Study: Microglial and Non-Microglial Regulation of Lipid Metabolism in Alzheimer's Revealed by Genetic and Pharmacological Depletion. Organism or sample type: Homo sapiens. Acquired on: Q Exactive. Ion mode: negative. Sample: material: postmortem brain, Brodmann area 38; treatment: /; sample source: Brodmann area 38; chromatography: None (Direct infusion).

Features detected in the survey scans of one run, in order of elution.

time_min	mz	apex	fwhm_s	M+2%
0.77	629.485	2.9e4	11	-
0.77	908.529	2.8e4	7	-
0.77	691.522	2.7e4	8	-
0.77	645.336	2.7e4	9	-
0.77	710.368	2.4e4	9	-
0.77	858.652	2.2e4	4	-
0.78	827.556	4.2e4	7	-
0.78	922.648	3.6e4	13	-
0.78	558.309	3.5e4	3	-
0.78	844.598	3.2e4	6	-
0.78	903.599	3.2e4	3	-
0.78	957.781	3.1e4	5	-
0.78	718.460	3.0e4	5	-
0.78	854.575	3.0e4	4	-
0.78	821.480	2.9e4	5	-
0.78	770.946	2.8e4	7	-
0.78	630.535	2.5e4	8	-
0.78	798.557	2.4e4	3	-
0.78	817.495	2.2e4	5	-
0.78	843.509	2.0e4	5	-
0.78	759.493	3.8e4	5	-
0.78	827.512	3.6e4	5	-
0.78	603.317	3.3e4	6	-
0.78	724.522	3.2e4	10	-
0.78	580.358	3.0e4	5	-
0.78	657.528	2.7e4	14	-
0.78	866.497	2.6e4	7	-
0.78	607.356	2.5e4	4	-
0.78	841.495	2.4e4	6	-
0.78	710.945	2.4e4	8	-
0.79	794.943	4.2e4	3	-
0.79	781.513	4.1e4	8	-
0.79	582.373	3.8e4	10	-
0.79	700.478	3.3e4	14	-
0.79	694.950	3.0e4	5	-
0.79	792.381	2.7e4	6	-
0.83	847.545	2.3e4	2	-
0.84	788.573	4.2e4	5	-
0.84	712.434	4.0e4	16	-
0.84	795.436	2.8e4	5	-
0.85	793.495	3.5e4	8	-
0.85	828.569	4.1e4	13	-
0.85	700.411	3.8e4	20	-
0.85	749.473	3.4e4	4	-
0.88	723.510	3.4e4	7	-
0.88	576.281	3.1e4	9	-
0.89	587.366	3.9e4	20	-
0.89	593.231	3.8e4	9	-
0.89	910.930	3.3e4	2	-
0.89	916.844	3.0e4	8	-
0.89	742.933	3.0e4	8	-
0.89	581.273	2.9e4	7	-
0.89	586.345	2.8e4	5	-
0.90	609.944	3.4e4	5	-
0.90	552.268	3.1e4	17	-
0.90	804.947	2.2e4	5	-
0.92	773.487	3.2e4	6	-
0.92	741.009	2.5e4	5	-
0.92	772.981	1.9e4	3	-
0.92	978.543	3.7e4	5	-
0.92	868.511	2.7e4	4	-
0.92	783.495	2.7e4	6	-
0.93	804.531	2.4e4	3	-
0.94	759.495	3.4e4	5	-
0.94	629.485	3.3e4	5	-
0.94	588.502	3.3e4	3	-
0.94	841.495	3.1e4	3	-
0.94	993.535	2.8e4	6	-
0.95	580.860	4.4e4	9	-
0.95	956.559	4.4e4	14	-
0.95	871.562	4.0e4	24	-
0.95	904.940	3.9e4	5	-
0.95	760.539	3.8e4	9	-
0.95	875.603	3.6e4	11	-
0.95	694.950	3.6e4	7	-
0.95	770.499	3.5e4	15	-
0.95	768.950	2.9e4	4	-
0.95	754.568	2.8e4	6	-
0.95	991.519	2.8e4	4	-
0.96	901.536	3.2e4	5	-
0.96	625.250	3.1e4	13	-
0.96	732.475	2.8e4	11	-
0.96	743.481	2.1e4	4	-
0.97	752.507	4.3e4	6	-
0.97	866.497	2.7e4	10	-
0.99	820.540	3.3e4	11	-
0.99	683.495	2.8e4	13	-
0.99	607.884	3.9e4	6	-
0.99	560.243	3.5e4	3	-
1.00	915.580	3.4e4	12	-
1.00	749.473	3.4e4	12	-
1.00	773.546	3.0e4	8	-
1.00	764.003	2.8e4	8	-
1.00	571.492	2.6e4	8	-
1.00	558.309	2.5e4	13	-
1.01	773.487	3.6e4	3	-
1.01	869.603	2.9e4	8	-
1.01	729.009	2.4e4	5	-
1.01	922.649	2.3e4	2	-
1.02	908.529	3.0e4	4	-
1.02	645.444	2.6e4	4	-
1.04	841.527	1.7e4	3	-
1.05	854.491	2.7e4	4	-
1.05	893.529	3.2e4	10	-
1.06	847.545	2.6e4	9	-
1.07	623.292	1.7e4	6	-
1.08	596.385	2.6e4	7	-
1.09	725.932	2.4e4	3	-
1.09	692.461	2.1e4	7	-
1.10	616.357	3.9e4	4	-
1.10	590.946	2.7e4	3	-
1.10	589.278	2.1e4	4	-
1.11	650.061	2.5e4	6	-
1.11	783.530	2.2e4	3	-
1.12	580.860	2.5e4	4	-
1.12	603.266	2.7e4	4	-
1.13	994.934	2.3e4	7	-
1.14	889.554	3.4e4	6	-
1.14	710.945	3.1e4	12	-
1.14	978.543	3.0e4	4	-
1.15	581.428	2.3e4	5	-
1.16	569.126	3.7e4	7	-
1.16	601.491	2.7e4	5	-
1.16	673.548	2.6e4	5	-
1.16	558.328	2.3e4	6	-
1.17	794.943	3.4e4	26	-
1.17	773.546	2.7e4	7	-
1.18	596.386	3.0e4	10	-
1.18	768.539	2.8e4	7	-
1.18	793.494	2.7e4	6	-
1.18	860.584	2.6e4	8	-
1.19	788.499	4.4e4	13	-
1.19	958.913	4.0e4	5	-
1.19	773.487	3.7e4	5	-
1.19	687.289	3.2e4	5	-
1.19	743.536	3.1e4	14	-
1.19	690.939	3.0e4	8	-
1.19	993.535	2.6e4	8	-
1.19	718.460	3.6e4	5	-
1.19	827.512	3.4e4	5	-
1.20	722.966	4.3e4	18	-
1.20	629.541	4.0e4	11	-
1.20	593.403	3.0e4	5	-
1.21	578.296	3.7e4	10	-
1.22	790.931	4.5e4	2	-
1.22	694.950	4.4e4	9	-
1.22	862.601	4.4e4	9	-
1.22	736.386	4.0e4	5	-
1.22	872.833	4.0e4	4	-
1.22	770.499	3.8e4	5	-
1.22	732.475	3.0e4	4	-
1.22	756.511	2.6e4	6	-
1.23	680.950	3.2e4	6	-
1.23	700.410	3.2e4	18	-
1.23	552.267	3.1e4	5	-
1.24	744.511	4.3e4	13	-
1.24	910.930	4.1e4	14	-
1.24	931.628	3.0e4	7	-
1.26	943.795	4.2e4	9	-
1.26	792.523	4.0e4	11	-
1.26	875.603	3.2e4	8	-
1.26	764.003	2.7e4	4	-
1.26	557.315	2.7e4	8	-
1.26	575.249	2.5e4	9	-
1.27	827.512	4.0e4	11	-
1.27	956.559	3.6e4	11	-
1.27	700.494	3.4e4	6	-
1.27	763.544	2.7e4	3	-
1.27	908.529	2.6e4	8	-
1.28	762.514	4.3e4	26	-
1.28	781.513	4.0e4	7	-
1.28	904.940	3.7e4	12	-
1.28	906.513	3.2e4	9	-
1.28	627.554	3.1e4	9	-
1.28	604.860	2.4e4	7	-
1.28	566.517	2.4e4	4	-
1.29	781.527	4.4e4	14	-
1.29	841.494	4.2e4	9	-
1.29	592.860	4.2e4	11	-
1.29	700.478	4.0e4	30	-
1.29	616.357	4.0e4	8	-
1.29	878.490	3.9e4	17	-
1.29	880.506	3.4e4	19	-
1.29	750.434	3.1e4	4	-
1.29	922.648	2.6e4	4	-
1.30	618.875	4.1e4	16	-
1.30	776.502	3.0e4	5	-
1.30	683.495	2.7e4	8	-
1.30	574.951	2.7e4	5	-
1.31	562.259	4.4e4	14	-
1.31	607.467	3.7e4	12	-
1.31	915.580	3.5e4	19	-
1.31	625.249	3.5e4	7	-
1.31	714.465	3.4e4	15	-
1.31	687.289	3.3e4	7	-
1.31	785.509	3.3e4	6	-
1.31	592.305	3.1e4	11	-
1.31	586.345	2.7e4	7	-
1.33	605.281	2.4e4	4	-
1.35	610.446	4.0e4	7	-
